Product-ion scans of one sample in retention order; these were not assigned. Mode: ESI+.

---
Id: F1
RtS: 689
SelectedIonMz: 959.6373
mz: [959.6407,591.3846,765.5159,823.5402,649.4142,957.6616,200.1171,157.1230,881.6179,957.1508]
intensity: [999,78,73,64,63,61,57,56,48,48]

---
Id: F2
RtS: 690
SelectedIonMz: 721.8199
mz: [721.8179,719.5081,720.0171,718.8184]
intensity: [999,138,53,49]

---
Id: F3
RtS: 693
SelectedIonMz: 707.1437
mz: [707.1434,705.4600,639.5039]
intensity: [999,90,69]

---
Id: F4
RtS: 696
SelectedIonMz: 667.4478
mz: [667.4511,664.4330,664.1868,389.2569,622.0303,505.3433,117.0882,664.6770]
intensity: [999,177,164,69,63,56,51,50]

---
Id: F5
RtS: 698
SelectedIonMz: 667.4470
mz: [667.4493,664.1818,467.3083,409.2697,664.4445,389.2529,651.4267,563.3781,664.6821,651.7696,510.3330,664.1231,438.7912]
intensity: [999,63,61,52,47,43,41,37,34,33,30,30,28]

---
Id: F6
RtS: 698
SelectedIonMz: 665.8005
mz: [663.1157,663.4506,662.7808,664.1802,663.7964,663.9312,591.3723,438.2854,467.3037,447.3092,621.4036]
intensity: [999,726,594,351,318,188,155,150,135,128,123]

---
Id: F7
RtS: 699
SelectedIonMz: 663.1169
mz: [663.1174,438.2861,409.2665,117.0904,467.3126,351.2303,380.2478,563.3738,467.8207,371.2444,409.7677,438.7864,505.3429,533.3314,583.8961]
intensity: [999,213,175,166,154,145,143,123,122,108,107,107,105,100,88]

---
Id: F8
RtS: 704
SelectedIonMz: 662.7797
mz: [662.7817,438.2899,447.2969,409.2672,495.2656,551.3307,621.4310,467.3029,496.8343,505.3416]
intensity: [999,181,165,127,113,108,103,97,94,86]

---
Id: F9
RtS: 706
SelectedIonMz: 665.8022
mz: [662.7797,663.1176,663.4489,551.3281,495.2598,663.7907,496.2682,607.3963,664.1187,608.3937,552.3231,439.1989,496.3277,438.2852,409.2659,664.1871,662.9189,371.2442]
intensity: [999,928,892,440,353,353,292,231,201,192,138,133,132,131,104,99,91,87]

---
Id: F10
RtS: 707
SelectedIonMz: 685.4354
mz: [685.4355,553.3345]
intensity: [999,6]

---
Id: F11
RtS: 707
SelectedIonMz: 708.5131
mz: [607.3906,663.4539,551.3290,495.2657,664.4557,608.3948,552.3329,496.2699,665.4592,439.2045,609.3922,553.3346,497.2726,610.3982,706.8004]
intensity: [999,856,776,616,430,373,334,147,100,99,84,65,36,26,22]

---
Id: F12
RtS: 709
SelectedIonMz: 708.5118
mz: [551.3281,607.3903,495.2682,663.4550,608.3935,664.4542,552.3361,496.2672,439.2039,553.3372,609.3997,665.4522,708.5040,440.2052,706.4694,497.2646,607.3000,554.3323,607.2682]
intensity: [999,924,782,762,504,417,401,256,91,77,66,58,54,52,45,43,36,31,28]

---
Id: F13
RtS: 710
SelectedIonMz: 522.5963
mz: [522.5960,270.3152]
intensity: [999,29]

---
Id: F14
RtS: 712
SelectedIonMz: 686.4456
mz: [686.4473,683.1311,683.4359,671.1149,649.4239,568.3766,671.4498,447.2903,682.7982,684.4431]
intensity: [999,84,78,66,55,42,41,37,36,35]

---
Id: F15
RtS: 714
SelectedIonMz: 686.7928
mz: [686.7939,683.4673,671.4548,671.1060,409.2644,117.0901,438.2838,670.7820]
intensity: [999,51,48,43,42,42,41,37]

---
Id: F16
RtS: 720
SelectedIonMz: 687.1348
mz: [687.1339,685.4353,505.3354,389.2511,467.3055,380.2448,467.8109,409.2665,186.1204]
intensity: [999,211,35,35,34,27,26,25,24]

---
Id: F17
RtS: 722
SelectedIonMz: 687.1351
mz: [687.1352,685.4384,467.3083,447.2991,563.3652,351.2159,496.3328,621.3906]
intensity: [999,320,41,40,39,38,31,30]

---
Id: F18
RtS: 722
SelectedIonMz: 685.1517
mz: [682.1261,682.4623,682.7941,683.1351,683.4644,447.2964,505.3326,467.8153]
intensity: [999,832,487,287,240,111,86,81]

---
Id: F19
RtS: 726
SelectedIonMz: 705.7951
mz: [705.7977,703.5442,704.2029,452.2836,690.1288,417.2480,480.2964,690.4525,423.7600]
intensity: [999,125,116,82,68,56,54,51,49]

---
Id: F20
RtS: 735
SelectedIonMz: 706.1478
mz: [706.1478,703.5474,704.5518,704.4987,293.2126,321.2378,704.4487,467.2982]
intensity: [999,248,213,104,67,66,59,52]

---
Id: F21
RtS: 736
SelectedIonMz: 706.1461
mz: [706.1471,703.5476,704.5569,704.5046,409.2628,702.4810,447.2960]
intensity: [999,267,130,98,89,85,49]

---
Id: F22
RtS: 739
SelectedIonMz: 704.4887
mz: [701.8083,701.4780,702.1418,702.4861,467.8126,679.4705,702.8210,438.2900,447.2952]
intensity: [999,887,425,315,203,180,155,148,148]

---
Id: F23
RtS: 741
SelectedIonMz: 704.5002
mz: [701.8054,701.4730,702.1435,409.2662,380.2472,467.8091,702.4828,704.4969]
intensity: [999,725,500,344,340,208,204,190]

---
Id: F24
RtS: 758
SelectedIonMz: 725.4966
mz: [725.4941,685.4357,525.3533]
intensity: [999,151,67]

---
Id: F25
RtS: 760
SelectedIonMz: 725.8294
mz: [725.8286,685.4457,686.4381,438.2914,621.4251,679.4581]
intensity: [999,160,69,61,55,53]

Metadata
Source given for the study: food metagenome
Mass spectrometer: maXis
Preparation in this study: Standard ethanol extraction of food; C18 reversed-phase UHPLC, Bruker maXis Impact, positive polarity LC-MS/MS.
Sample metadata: extract: ethanol; method: C18 RP-UHPLC, maXis Impact, positive LC-MS/MS
Title: GFOP - Food - Plate13 complex
Keywords: Global FoodOmics, GFOP, food, complex foods, metabolome, microbiome
